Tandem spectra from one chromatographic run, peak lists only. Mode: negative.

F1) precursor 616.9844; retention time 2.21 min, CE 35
25-100%: 480.296; 481.299; 570.345; 571.348
5-25%: 84.990; 126.129; 173.030; 181.230; 261.853; 374.337; 431.182; 462.282; 605.898

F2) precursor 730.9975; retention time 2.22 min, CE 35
25-100%: 134.988; 462.287
5-25%: 107.145; 158.975; 257.989; 295.816; 458.880; 552.338; 594.385; 684.436

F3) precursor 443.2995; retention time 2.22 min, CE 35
25-100%: 147.299; 147.309; 147.319; 147.328; 147.337; 173.400; 173.409
5-25%: 77.348; 105.527; 107.830; 147.291; 161.628; 238.931; 260.881

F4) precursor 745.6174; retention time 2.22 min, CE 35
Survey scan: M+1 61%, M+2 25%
25-100%: 299.258
5-25%: 158.170; 182.782; 266.092; 328.370; 378.012
0-5%: 105.123; 122.992; 153.199; 251.138; 283.712

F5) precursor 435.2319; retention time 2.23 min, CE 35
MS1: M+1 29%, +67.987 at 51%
25-100%: 299.258; 367.245
5-25%: 112.985; 143.966; 145.935; 165.040; 170.007; 195.231; 290.966

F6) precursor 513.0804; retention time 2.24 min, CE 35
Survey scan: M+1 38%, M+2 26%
25-100%: 403.153; 439.130; 475.107; 477.106; 513.081
5-25%: 221.226; 238.245; 257.003; 269.066; 441.148; 446.057; 467.280

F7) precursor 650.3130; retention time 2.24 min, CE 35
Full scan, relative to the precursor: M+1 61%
25-100%: 100.933; 115.920; 158.975
5-25%: 309.952; 320.137; 476.556; 585.737

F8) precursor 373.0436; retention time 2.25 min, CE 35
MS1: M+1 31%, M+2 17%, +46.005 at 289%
25-100%: 174.955; 327.289; 357.012
5-25%: 89.118; 144.131; 146.961

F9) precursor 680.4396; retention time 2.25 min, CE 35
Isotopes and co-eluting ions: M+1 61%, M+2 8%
25-100%: 680.439
5-25%: 635.416
0-5%: 96.959; 208.072; 236.184; 245.837; 250.225; 370.249; 561.615

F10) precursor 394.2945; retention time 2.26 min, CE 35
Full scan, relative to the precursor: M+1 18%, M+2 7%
25-100%: 88.057; 146.001; 212.797; 222.873; 319.951; 363.988

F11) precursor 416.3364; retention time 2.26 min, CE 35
25-100%: 84.009
5-25%: 116.018; 128.999; 138.158; 195.851; 200.774; 332.373; 368.306

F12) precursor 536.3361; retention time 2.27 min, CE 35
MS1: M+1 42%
25-100%: 82.117; 87.928; 187.149; 197.868; 225.999; 239.934; 288.195; 358.096; 490.192; 530.022

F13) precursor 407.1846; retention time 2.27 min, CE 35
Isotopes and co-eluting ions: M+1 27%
25-100%: 407.185
5-25%: 186.929; 242.058
0-5%: 134.140; 182.218; 237.809; 253.050; 297.353; 316.001; 325.106

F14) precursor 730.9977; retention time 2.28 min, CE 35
25-100%: 134.988; 462.288; 552.337; 594.383; 684.437
5-25%: 133.931; 220.989; 239.944; 323.403; 323.671; 387.051; 410.474; 550.579

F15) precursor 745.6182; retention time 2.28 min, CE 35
25-100%: 299.257; 450.208; 514.248
5-25%: 95.062; 97.129

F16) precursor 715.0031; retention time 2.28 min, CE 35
25-100%: 134.988; 175.928; 559.291; 696.669

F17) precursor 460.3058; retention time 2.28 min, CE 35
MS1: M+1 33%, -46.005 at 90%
25-100%: 89.054; 110.884; 207.940; 267.171; 371.087; 416.993

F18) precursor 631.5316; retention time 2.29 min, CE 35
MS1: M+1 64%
25-100%: 299.258
5-25%: 87.047; 129.945; 175.952; 180.917; 253.252; 295.023; 305.675; 316.307

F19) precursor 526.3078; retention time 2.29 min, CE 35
25-100%: 91.967; 96.119; 112.146; 119.859; 306.834; 370.701; 372.089; 408.188; 411.002; 444.166; 458.391

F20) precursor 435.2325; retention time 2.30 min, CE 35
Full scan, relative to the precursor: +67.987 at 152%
25-100%: 76.067; 91.099; 177.051; 178.177; 180.105; 183.064; 233.982; 299.257; 312.274; 367.245; 409.205

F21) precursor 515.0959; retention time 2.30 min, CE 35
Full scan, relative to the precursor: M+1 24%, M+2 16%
25-100%: 174.955; 242.942; 479.119; 515.096
5-25%: 84.006; 95.917; 146.960; 255.321; 310.930; 441.147; 443.143; 477.123

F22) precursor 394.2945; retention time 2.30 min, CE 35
25-100%: 103.929; 162.051; 196.029; 238.812; 285.271; 329.297; 363.824; 387.774

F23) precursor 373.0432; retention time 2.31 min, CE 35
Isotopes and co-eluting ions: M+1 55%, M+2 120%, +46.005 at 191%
25-100%: 327.289
5-25%: 71.990; 146.961; 174.956; 323.095

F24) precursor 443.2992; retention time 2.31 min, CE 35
25-100%: 102.956; 110.975; 427.025; 428.034
5-25%: 171.958; 185.872; 253.158; 270.225

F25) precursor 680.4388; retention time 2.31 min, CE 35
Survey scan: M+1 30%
25-100%: 680.439
5-25%: 635.417
0-5%: 79.048; 96.959; 131.015; 360.408; 621.603; 648.743

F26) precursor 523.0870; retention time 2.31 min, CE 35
25-100%: 407.184; 443.161; 523.087
5-25%: 96.960; 405.172

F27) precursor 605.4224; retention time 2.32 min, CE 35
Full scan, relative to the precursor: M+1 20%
25-100%: 100.933; 158.975; 291.195; 307.172; 325.182; 605.427
5-25%: 115.920; 142.030; 146.949; 180.995; 259.940; 261.049; 275.866; 278.340

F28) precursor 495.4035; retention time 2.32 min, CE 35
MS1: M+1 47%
25-100%: 495.405
5-25%: 90.125; 130.157; 236.002; 255.871; 283.108; 418.221; 477.394

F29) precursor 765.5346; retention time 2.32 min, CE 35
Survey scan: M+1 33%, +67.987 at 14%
25-100%: 476.383; 719.530
5-25%: 101.014; 104.858; 105.072; 117.951; 184.936; 187.089; 206.086; 218.062; 233.994; 241.855; 332.132; 348.920; 350.007; 355.388; 377.243; 393.308; 492.865; 494.394; 576.030; 604.682

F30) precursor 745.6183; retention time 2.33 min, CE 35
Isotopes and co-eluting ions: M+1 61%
25-100%: 299.257
5-25%: 88.004; 99.071; 108.957; 123.162; 138.100; 196.148; 209.821; 286.954; 470.358; 558.936; 563.242; 564.972; 589.433; 741.479

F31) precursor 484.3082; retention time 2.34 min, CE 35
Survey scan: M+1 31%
25-100%: 299.258
5-25%: 72.877; 84.972; 92.900; 145.880; 329.982; 366.341; 484.314

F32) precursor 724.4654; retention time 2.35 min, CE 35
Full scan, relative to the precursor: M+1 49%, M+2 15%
25-100%: 649.438; 724.470
0-5%: 96.960; 128.056; 137.058; 256.209; 411.149; 648.653; 678.464; 679.446

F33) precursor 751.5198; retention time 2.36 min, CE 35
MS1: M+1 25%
25-100%: 476.385; 705.513
5-25%: 105.981; 107.148; 108.890; 131.917; 180.934; 203.794; 296.781; 299.980

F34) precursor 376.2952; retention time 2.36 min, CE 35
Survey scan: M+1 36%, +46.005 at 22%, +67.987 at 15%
25-100%: 332.305
5-25%: 79.982; 81.045; 227.042; 376.296

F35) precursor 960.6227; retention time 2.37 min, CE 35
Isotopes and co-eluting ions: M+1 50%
25-100%: 226.144; 256.154; 389.138; 409.781; 426.284; 539.062; 619.236; 620.362
5-25%: 129.978; 147.175; 171.161; 174.061; 251.318

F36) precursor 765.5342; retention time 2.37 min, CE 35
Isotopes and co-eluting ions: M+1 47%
25-100%: 476.384; 494.394; 719.530
5-25%: 151.087; 186.124; 227.147; 247.813; 284.873; 288.721; 327.291; 378.079; 524.406; 543.139; 758.698
0-5%: 116.071; 116.913

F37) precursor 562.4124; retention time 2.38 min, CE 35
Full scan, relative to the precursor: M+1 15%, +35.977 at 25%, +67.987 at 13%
25-100%: 562.412
5-25%: 96.959; 517.391; 524.075
0-5%: 200.196

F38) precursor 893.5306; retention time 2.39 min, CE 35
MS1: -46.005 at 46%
25-100%: 107.125; 115.158; 131.859; 233.255; 252.052; 279.940; 300.136; 341.071; 377.699; 463.962; 478.883; 814.589

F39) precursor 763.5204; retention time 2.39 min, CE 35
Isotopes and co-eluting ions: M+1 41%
25-100%: 627.519; 717.514
5-25%: 130.087; 151.087; 203.009; 474.369; 492.378; 522.390; 592.947; 717.566
0-5%: 126.931; 146.929

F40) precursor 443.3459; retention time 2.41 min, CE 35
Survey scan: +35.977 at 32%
25-100%: 102.956; 110.975; 112.985; 260.881; 343.934

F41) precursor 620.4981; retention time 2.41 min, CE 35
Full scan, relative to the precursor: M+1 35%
25-100%: 620.499
5-25%: 110.072; 154.061; 558.500; 576.511
0-5%: 83.995; 142.033; 151.116; 362.042; 444.665; 460.210; 615.366

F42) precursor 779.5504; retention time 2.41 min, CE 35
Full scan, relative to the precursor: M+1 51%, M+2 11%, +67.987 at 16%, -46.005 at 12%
25-100%: 733.546
5-25%: 130.086; 151.087; 425.275; 476.384; 494.394; 524.404
0-5%: 168.112; 199.180; 278.962; 287.770; 312.265

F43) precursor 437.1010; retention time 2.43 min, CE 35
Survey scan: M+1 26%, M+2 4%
25-100%: 421.070; 422.078; 437.101

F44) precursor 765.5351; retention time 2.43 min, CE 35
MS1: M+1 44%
25-100%: 476.384; 719.529
5-25%: 151.087; 168.113; 411.259; 494.394; 524.405; 629.324; 719.372
0-5%: 108.922; 130.087; 168.833; 363.302; 502.182

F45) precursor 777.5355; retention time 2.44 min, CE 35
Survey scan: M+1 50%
25-100%: 492.379; 731.530
5-25%: 130.086; 151.087; 474.368; 522.390
0-5%: 93.000; 168.113; 186.123; 204.794; 250.903; 294.912; 311.357; 312.265; 322.273; 334.300; 391.294; 432.494; 472.668; 496.465; 525.659; 617.725

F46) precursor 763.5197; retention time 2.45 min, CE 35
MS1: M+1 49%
25-100%: 492.379; 627.519; 717.515
5-25%: 151.087; 322.274; 391.296; 411.259; 474.368; 522.389
0-5%: 86.032; 114.088; 116.071; 126.074; 130.087; 149.858; 174.085; 235.829; 404.083

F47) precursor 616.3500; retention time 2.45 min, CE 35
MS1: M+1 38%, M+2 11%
25-100%: 481.298; 571.348
5-25%: 376.239; 463.288; 480.296; 555.315
0-5%: 137.898; 339.923; 357.072; 386.693; 443.054; 463.428; 594.590

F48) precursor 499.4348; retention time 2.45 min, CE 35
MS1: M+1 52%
25-100%: 499.435
5-25%: 171.101; 407.386; 453.356
0-5%: 88.067; 129.865; 271.947; 273.103; 400.368; 451.415; 488.104

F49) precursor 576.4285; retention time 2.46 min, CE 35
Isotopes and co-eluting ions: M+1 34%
25-100%: 576.427
5-25%: 96.959
0-5%: 327.288; 473.266; 498.017; 531.412

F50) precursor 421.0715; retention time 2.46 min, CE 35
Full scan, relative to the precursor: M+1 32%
25-100%: 69.977; 88.094; 89.024; 112.085; 120.912; 232.121; 250.837; 267.841; 357.283

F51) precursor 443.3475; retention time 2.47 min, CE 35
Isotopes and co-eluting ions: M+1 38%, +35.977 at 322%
25-100%: 82.969; 102.956; 110.975; 149.003; 157.830; 238.930; 260.881; 302.942; 355.378

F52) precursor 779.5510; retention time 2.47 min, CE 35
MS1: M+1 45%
25-100%: 734.549
5-25%: 151.087; 476.383; 477.387; 494.395; 495.398; 524.404; 525.408
0-5%: 108.022; 116.071; 124.970; 135.840; 138.036; 152.091; 168.113; 171.143; 180.007; 186.123; 217.214; 244.276; 401.095; 733.544

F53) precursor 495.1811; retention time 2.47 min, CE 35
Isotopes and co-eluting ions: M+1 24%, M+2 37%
25-100%: 225.007; 227.004; 441.193
5-25%: 168.142; 173.880; 215.142; 221.784; 393.448

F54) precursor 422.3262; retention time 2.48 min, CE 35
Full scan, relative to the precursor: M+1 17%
25-100%: 244.009; 358.287; 376.106
5-25%: 109.943; 129.154; 231.107; 233.234; 392.921

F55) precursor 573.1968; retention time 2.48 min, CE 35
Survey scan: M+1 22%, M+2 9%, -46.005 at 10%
25-100%: 112.985; 441.193
5-25%: 96.943; 110.026; 176.131; 224.769; 228.910; 293.892; 368.894; 413.103; 430.786; 437.101; 455.471; 481.296; 509.181; 521.810

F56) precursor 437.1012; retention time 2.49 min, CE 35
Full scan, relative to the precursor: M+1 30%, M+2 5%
25-100%: 421.070; 422.078; 437.101

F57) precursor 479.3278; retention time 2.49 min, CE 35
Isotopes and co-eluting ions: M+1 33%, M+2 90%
25-100%: 479.328
5-25%: 78.958
0-5%: 127.003; 138.133; 207.253; 319.711; 403.294

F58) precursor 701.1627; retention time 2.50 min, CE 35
25-100%: 121.090; 223.028; 225.217; 304.848; 344.050; 357.302; 414.297; 586.815; 632.343; 655.427

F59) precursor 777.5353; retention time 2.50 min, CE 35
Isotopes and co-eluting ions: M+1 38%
25-100%: 492.379; 731.530
5-25%: 130.086; 151.087; 186.124; 425.276; 474.366; 522.389
0-5%: 119.134; 119.140; 138.931; 163.121; 168.113; 237.168; 298.366; 322.272; 391.295; 400.677; 455.771; 506.402; 657.531

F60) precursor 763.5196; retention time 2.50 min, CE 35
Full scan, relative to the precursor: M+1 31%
25-100%: 492.378; 627.519; 717.514; 717.572
5-25%: 150.067; 151.087; 152.936; 176.033; 186.124; 220.097; 238.923; 273.013; 422.060; 453.530; 474.369; 522.392; 624.471

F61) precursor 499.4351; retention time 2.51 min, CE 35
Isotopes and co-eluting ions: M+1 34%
25-100%: 499.435
0-5%: 159.205; 393.703; 407.387

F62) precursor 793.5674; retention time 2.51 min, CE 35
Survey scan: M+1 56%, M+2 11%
25-100%: 504.415; 522.426; 747.560
5-25%: 151.087; 160.152; 195.047; 244.911; 373.805; 411.258; 446.891; 455.078; 490.400; 649.914
0-5%: 105.854; 108.985; 110.098

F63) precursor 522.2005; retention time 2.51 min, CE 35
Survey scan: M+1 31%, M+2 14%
25-100%: 89.092; 98.898; 173.866; 204.973; 243.022; 284.329; 324.183; 345.989; 381.687

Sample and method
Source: Homo sapiens
Acquired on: Obitrap ID-X Tribrid
Material: tibial bone
Decomposition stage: Skeletonised
Time: 834 days post-mortem
Clinical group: deceased body donor
Method: HILIC, negative ESI, metabolomics
Dataset: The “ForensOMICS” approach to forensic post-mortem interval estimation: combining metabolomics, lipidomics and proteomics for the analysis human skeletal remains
